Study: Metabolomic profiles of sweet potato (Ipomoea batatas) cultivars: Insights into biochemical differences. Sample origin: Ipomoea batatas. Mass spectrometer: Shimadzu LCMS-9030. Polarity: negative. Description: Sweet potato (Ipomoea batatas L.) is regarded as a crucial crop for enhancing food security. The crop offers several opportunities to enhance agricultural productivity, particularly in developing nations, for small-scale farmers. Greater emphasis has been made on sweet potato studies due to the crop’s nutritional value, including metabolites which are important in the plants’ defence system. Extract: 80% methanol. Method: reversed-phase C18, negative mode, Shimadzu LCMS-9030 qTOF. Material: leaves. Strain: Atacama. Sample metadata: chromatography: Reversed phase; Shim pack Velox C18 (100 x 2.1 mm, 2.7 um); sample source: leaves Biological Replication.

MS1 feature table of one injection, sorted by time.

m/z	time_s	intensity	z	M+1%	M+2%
581.391	382	1.2e3	1	51	-
576.045	382	1.1e3	-	-	-
720.138	382	1.0e3	-	-	-
576.351	382	1.0e3	-	-	-
576.930	382	2.5e3	-	-	-
580.362	382	2.4e3	2	58	-
574.590	382	2.2e3	-	-	-
574.675	382	1.9e3	-	-	-
594.352	382	1.3e3	-	-	-
581.123	382	1.2e3	2	76	-
575.577	382	9.6e2	-	-	-
793.297	383	4.3e3	1	52	-
579.186	383	3.0e3	-	-	-
574.814	383	2.3e3	2	41	-
721.834	383	1.9e3	-	-	-
574.582	383	1.7e3	-	-	-
477.286	383	1.4e3	-	-	-
573.992	383	1.4e3	-	-	-
721.276	383	1.3e3	-	-	-
580.811	383	1.3e3	-	-	-
595.429	383	1.1e3	-	-	-
723.286	383	3.2e3	-	-	-
576.440	383	1.6e3	-	-	-
574.641	383	1.5e3	-	-	-
574.537	383	1.5e3	-	-	-
594.961	383	1.3e3	-	-	-
595.017	383	1.2e3	3	67	-
575.351	383	1.2e3	-	-	-
594.880	383	1.1e3	-	-	-
594.787	383	9.6e2	-	-	-
580.062	383	3.0e3	-	-	-
575.161	383	2.5e3	-	-	-
582.170	383	2.3e3	-	-	-
574.774	383	1.5e3	-	-	-
575.548	383	1.2e3	3	109	-
595.389	383	1.1e3	-	-	-
575.956	383	1.1e3	-	-	-
578.566	383	3.5e3	-	-	-
580.548	383	2.1e3	-	-	-
575.403	383	2.0e3	-	-	-
594.391	383	1.5e3	-	-	-
581.553	383	1.5e3	-	-	-
576.408	383	1.3e3	-	-	-
576.681	383	1.3e3	-	-	-
594.758	383	1.1e3	-	-	-
579.653	383	1.0e3	-	-	-
573.269	383	9.8e2	-	-	-
580.434	383	2.6e3	-	-	-
579.541	383	2.5e3	-	-	-
574.916	383	1.8e3	-	-	-
576.156	383	1.7e3	-	-	-
573.295	383	1.6e3	-	-	-
593.869	383	1.3e3	-	-	-
594.901	383	1.3e3	-	-	-
573.247	383	1.1e3	-	-	-
595.936	383	9.8e2	-	-	-
579.973	384	3.8e3	-	-	-
574.120	384	1.8e3	3	129	-
574.505	384	1.7e3	-	-	-
575.034	384	1.6e3	-	-	-
576.481	384	1.5e3	-	-	-
576.793	384	1.3e3	-	-	-
576.578	384	1.2e3	-	-	-
594.849	384	1.2e3	3	79	-
581.152	384	1.1e3	-	-	-
594.003	384	1.1e3	-	-	-
594.815	384	1.1e3	3	73	-
578.647	384	2.9e3	-	-	-
582.281	384	2.2e3	-	-	-
575.492	384	1.8e3	-	-	-
593.887	384	1.2e3	3	120	-
582.040	384	1.1e3	-	-	-
580.729	384	1.0e3	-	-	-
580.003	384	4.0e3	-	-	-
565.270	384	2.9e3	-	-	-
579.573	384	2.2e3	-	-	-
573.058	384	2.0e3	-	-	-
574.033	384	1.8e3	-	-	-
579.624	384	1.4e3	-	-	-
576.747	384	1.2e3	-	-	-
578.478	384	3.7e3	-	-	-
575.170	384	2.4e3	-	-	-
580.583	384	1.8e3	-	-	-
581.445	384	1.5e3	-	-	-
575.349	384	1.3e3	-	-	-
575.554	384	1.3e3	-	-	-
573.825	384	1.3e3	-	-	-
581.929	384	1.2e3	-	-	-
576.321	384	1.1e3	-	-	-
595.121	384	1.1e3	-	-	-
574.479	384	1.0e3	-	-	-
574.435	385	2.3e3	-	-	-
575.584	385	1.3e3	2	108	-
575.749	385	1.3e3	3	110	-
575.926	385	1.3e3	2	84	-
392.264	385	1.1e3	-	-	-
593.811	385	1.1e3	-	-	-
574.269	385	1.0e3	-	-	-
580.398	385	2.1e3	2	99	-
693.199	385	2.1e3	1	41	-
